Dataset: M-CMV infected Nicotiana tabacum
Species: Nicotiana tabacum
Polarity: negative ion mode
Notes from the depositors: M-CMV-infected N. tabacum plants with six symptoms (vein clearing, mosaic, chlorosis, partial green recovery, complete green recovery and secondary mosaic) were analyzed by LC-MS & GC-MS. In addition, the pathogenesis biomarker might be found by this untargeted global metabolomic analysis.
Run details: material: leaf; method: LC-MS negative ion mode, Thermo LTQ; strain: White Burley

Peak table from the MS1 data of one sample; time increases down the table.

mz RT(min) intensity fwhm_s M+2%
236.1 1.78 9.5e2 3 -
431.4 1.79 1.1e3 2 -
263.1 1.79 2.3e3 3 -
262.2 1.79 1.5e3 3 -
233.1 1.79 1.2e3 2 -
335.1 1.79 1.1e3 3 -
343.2 1.80 3.0e3 2 -
245.0 1.80 1.9e3 2 -
370.2 1.80 8.3e2 2 -
132.2 1.81 3.3e3 12 -
258.2 1.81 1.6e3 4 -
361.1 1.81 1.3e3 2 -
291.1 1.81 8.9e2 3 -
287.1 1.82 2.4e3 2 -
572.2 1.83 1.3e3 3 22
111.1 1.84 2.6e3 15 -
246.4 1.84 6.8e2 8 -
251.0 1.84 1.5e3 1 -
274.1 1.84 1.2e3 3 -
381.2 1.86 1.6e3 2 -
196.1 1.86 1.0e3 2 -
387.2 1.87 1.6e3 3 -
329.1 1.88 1.7e3 2 -
302.6 1.88 1.2e3 2 -
304.1 1.88 1.1e3 3 -
295.2 1.88 9.2e2 2 -
284.9 1.88 3.4e3 2 -
311.1 1.88 1.5e3 2 -
405.2 1.89 1.2e3 2 -
403.2 1.90 2.0e3 1 -
433.2 1.91 5.1e3 3 -
230.0 1.91 3.0e3 2 -
385.2 1.91 2.6e3 2 -
244.0 1.91 2.6e3 2 -
279.0 1.91 2.6e3 2 -
345.2 1.91 1.8e3 4 -
142.1 1.91 1.7e3 6 -
509.3 1.91 1.5e3 2 -
452.1 1.91 1.3e3 2 -
606.2 1.91 1.2e3 3 -
297.2 1.91 1.0e3 4 -
399.2 1.91 9.2e2 2 -
346.2 1.91 9.1e2 2 -
333.1 1.91 8.7e2 3 -
325.1 1.91 7.6e2 5 -
272.1 1.91 7.3e2 2 -
469.1 1.91 7.0e2 3 -
231.1 1.92 3.3e3 3 -
342.1 1.92 2.5e3 1 -
358.1 1.92 2.3e3 2 -
229.0 1.92 2.2e3 3 -
243.1 1.92 2.0e3 3 -
383.2 1.92 2.0e3 2 -
384.2 1.92 1.6e3 3 -
240.1 1.92 1.4e3 2 -
242.1 1.92 1.4e3 4 -
218.0 1.92 1.4e3 4 -
249.1 1.92 1.4e3 6 -
382.2 1.92 1.3e3 2 -
344.2 1.92 1.2e3 3 -
257.2 1.92 1.1e3 3 -
359.1 1.92 9.9e2 3 -
539.5 1.92 8.0e2 2 -
381.2 1.92 7.8e2 2 -
234.0 1.92 7.7e2 2 -
341.2 1.92 7.2e2 4 -
307.2 1.92 5.1e3 2 -
355.1 1.92 2.0e3 2 -
289.1 1.92 1.1e3 3 -
323.2 1.92 8.9e2 3 -
458.3 1.92 7.6e2 3 -
332.6 1.92 7.4e2 3 -
233.0 1.93 1.7e3 3 -
270.2 1.94 3.6e3 2 -
111.2 1.94 3.2e3 17 -
247.1 1.94 2.1e3 2 -
248.1 1.94 7.9e2 4 -
222.0 1.95 3.2e3 2 -
258.2 1.95 3.1e3 2 -
551.2 1.95 1.4e3 3 -
369.3 1.95 1.1e3 4 -
259.1 1.95 1.1e3 4 -
387.3 1.96 1.6e3 2 -
403.1 1.96 1.4e3 2 -
398.9 1.96 1.2e3 1 -
326.0 1.96 7.8e2 2 -
176.0 1.96 7.7e2 15 -
388.9 1.96 7.8e2 6 -
346.8 1.97 7.3e2 2 -
265.2 1.98 2.0e3 6 -
515.3 1.98 1.4e3 4 -
335.1 1.98 1.3e3 2 -
424.1 1.98 6.7e2 3 -
327.1 1.99 3.7e3 2 -
266.0 1.99 2.9e3 2 -
331.1 1.99 2.5e3 2 -
265.0 1.99 2.0e3 4 -
282.7 1.99 9.5e2 4 -
329.1 2.00 1.2e3 3 -
365.2 2.00 9.4e2 3 -
504.2 2.01 2.0e3 2 -
279.2 2.01 1.0e3 3 -
374.2 2.01 8.9e2 3 -
377.1 2.01 8.4e2 7 -
278.2 2.01 2.7e3 2 -
481.2 2.01 1.3e3 2 -
431.3 2.01 9.4e2 3 -
506.3 2.01 8.6e2 2 -
481.4 2.02 1.8e3 4 -
401.1 2.02 1.5e3 2 -
324.2 2.02 1.0e3 2 -
387.2 2.03 1.2e3 3 -
359.3 2.03 1.0e3 2 -
352.9 2.03 8.2e2 6 -
275.1 2.03 7.9e2 2 -
317.3 2.03 7.8e2 16 -
436.3 2.04 2.1e3 2 -
345.1 2.04 1.6e3 2 -
294.9 2.04 1.2e3 1 -
315.0 2.04 1.2e3 7 -
403.3 2.04 1.1e3 2 -
176.3 2.04 1.0e3 7 -
350.7 2.04 8.5e2 2 -
522.0 2.04 7.0e2 4 -
389.3 2.04 6.8e2 4 -
251.2 2.05 2.8e3 2 -
445.3 2.05 7.0e2 4 -
286.2 2.05 1.1e3 3 -
287.1 2.05 9.2e2 6 -
373.2 2.05 8.0e2 9 -
453.4 2.06 1.1e3 4 -
537.2 2.06 7.9e2 5 -
294.1 2.06 6.8e2 7 -
454.0 2.07 2.8e3 2 12
382.2 2.07 2.8e3 2 -
504.3 2.07 2.5e3 2 -
319.3 2.07 1.3e3 4 -
236.1 2.07 1.2e3 3 -
292.1 2.07 1.2e3 2 -
407.2 2.07 9.9e2 2 -
264.5 2.08 8.6e2 5 -
449.3 2.09 2.2e3 2 -
224.0 2.09 1.3e3 3 -
411.2 2.10 1.4e3 2 -
366.3 2.10 7.6e2 2 -
289.2 2.12 2.5e3 2 -
182.0 2.12 2.1e3 3 -
192.2 2.12 1.5e3 12 -
592.3 2.12 1.3e3 2 -
296.1 2.12 8.5e2 8 -
337.2 2.12 7.2e2 3 -
543.9 2.12 7.0e2 4 -
267.1 2.13 1.3e3 4 -
221.0 2.13 1.1e3 4 -
344.3 2.13 6.8e2 3 -
595.2 2.14 1.4e3 2 -
354.9 2.14 7.0e2 4 -
429.1 2.14 7.8e2 6 -
258.9 2.14 7.3e2 9 -
188.1 2.15 3.4e3 2 -
231.1 2.15 2.2e3 3 -
272.3 2.15 1.5e3 3 -
349.1 2.15 1.3e3 2 -
307.2 2.15 1.2e3 2 -
259.2 2.15 1.2e3 6 -
290.2 2.15 9.2e2 3 -
367.1 2.16 4.6e3 2 -
529.1 2.16 2.3e3 2 -
248.1 2.16 2.2e3 3 -
271.1 2.16 1.4e3 3 -
663.3 2.16 1.3e3 5 -
263.2 2.16 1.1e3 2 -
262.1 2.16 9.5e2 4 -
446.4 2.16 9.5e2 5 -
309.1 2.16 9.5e2 3 -
873.1 2.16 7.9e2 5 -
383.4 2.16 7.9e2 5 -
479.2 2.16 7.3e2 3 -
201.2 2.17 5.6e3 2 -
664.5 2.17 4.1e3 2 13
939.0 2.17 3.9e3 2 -
455.3 2.17 3.7e3 2 -
331.2 2.17 2.9e3 1 -
858.3 2.17 2.5e3 3 -
307.9 2.17 1.8e3 3 -
856.2 2.17 1.8e3 2 -
246.2 2.17 1.5e3 6 -
651.5 2.17 1.2e3 2 -
244.1 2.17 1.2e3 2 -
622.4 2.17 7.8e2 2 -
949.8 2.17 6.9e2 4 -
623.5 2.17 4.3e3 1 -
292.0 2.17 3.4e3 3 -
646.5 2.17 2.5e3 2 -
456.3 2.17 2.4e3 2 -
266.0 2.17 1.9e3 6 -
414.4 2.17 1.9e3 3 -
321.3 2.17 1.6e3 3 -
202.2 2.17 1.5e3 4 -
264.2 2.17 1.5e3 9 -
